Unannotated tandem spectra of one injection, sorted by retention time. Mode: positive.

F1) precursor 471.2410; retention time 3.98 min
333.080/100
335.096/56
334.085/11
336.100/6
139.040/4
153.020/4
151.079/3

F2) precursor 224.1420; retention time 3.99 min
165.055/100
93.071/25
121.066/21
97.969/15
166.059/13
141.959/10
79.054/7
101.951/7
138.970/4
94.074/3
119.051/3

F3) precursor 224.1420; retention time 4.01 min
165.057/100
121.066/33
93.070/31
97.970/22
79.055/12
166.059/10
141.959/9
101.950/6
60.081/5
182.966/4
94.073/4
167.065/4
58.065/4
137.963/3

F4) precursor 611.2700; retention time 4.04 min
291.121/100
147.044/70
303.049/69
245.116/40
184.072/40
349.023/21
246.121/19
153.020/17
292.126/16
417.152/15
181.053/14
139.039/14
414.173/12
289.065/11
315.089/11
387.144/10
490.201/10
419.334/9
321.215/9
287.059/9
569.102/8
167.077/8

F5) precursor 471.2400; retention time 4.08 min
335.094/100
333.078/51
123.047/46
151.075/41
167.035/37
301.073/28
139.039/26
179.033/25
137.059/25
153.019/23
321.103/22

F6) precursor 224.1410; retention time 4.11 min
165.055/100
93.071/33
121.066/26
166.062/13
97.970/10
101.951/7
79.054/5
141.953/5
119.051/4
141.963/4
94.075/3
91.057/3
182.960/3

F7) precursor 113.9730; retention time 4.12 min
77.039/100
72.937/64
59.073/20
89.040/16
98.988/13
74.095/10
97.064/9
91.051/9
65.037/8
97.032/8
58.067/5
67.054/5
95.027/4
102.972/4
67.038/4

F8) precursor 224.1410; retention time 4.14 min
165.055/100
93.070/34
121.065/30
79.056/9
166.059/8
97.969/6
141.959/5
58.065/5
60.081/4
122.065/4
125.095/4
142.979/4
101.955/3
101.947/3

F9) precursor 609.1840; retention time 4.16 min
177.056/100
184.074/79
313.070/48
593.290/13
303.051/11
433.110/10
314.074/10
163.037/6
319.044/6
139.038/5
304.049/5
591.149/5
178.058/5
179.061/4
185.074/4
271.060/4
247.027/3
85.028/3
147.043/3
269.212/3

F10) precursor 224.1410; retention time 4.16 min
165.055/100
93.071/36
121.066/25
97.970/9
79.055/8
166.055/6
183.139/5
121.103/5
101.950/5
141.958/4
99.045/4
58.064/4
149.098/4
171.103/3
91.055/3

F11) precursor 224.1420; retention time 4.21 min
165.055/100
93.070/27
121.066/27
97.969/20
125.097/14
166.059/11
79.056/11
141.960/10
171.102/10
101.950/9
97.102/7
107.086/6
58.066/6
60.082/5
122.071/5
135.080/5
138.974/4
137.960/4

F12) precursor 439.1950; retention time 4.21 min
139.040/100
123.044/85
273.077/70
125.098/32
171.101/26
397.172/25
339.118/23
151.038/17
153.019/16
439.194/16
287.054/15
392.077/13
227.132/13
107.086/12
147.043/11
167.035/11
366.204/11
407.191/10
233.158/10
175.069/10
254.153/10
425.273/10

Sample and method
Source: Camellia sinensis
Material: green tea
Study: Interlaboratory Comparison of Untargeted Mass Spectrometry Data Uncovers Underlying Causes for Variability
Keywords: natural products, green tea, comparison
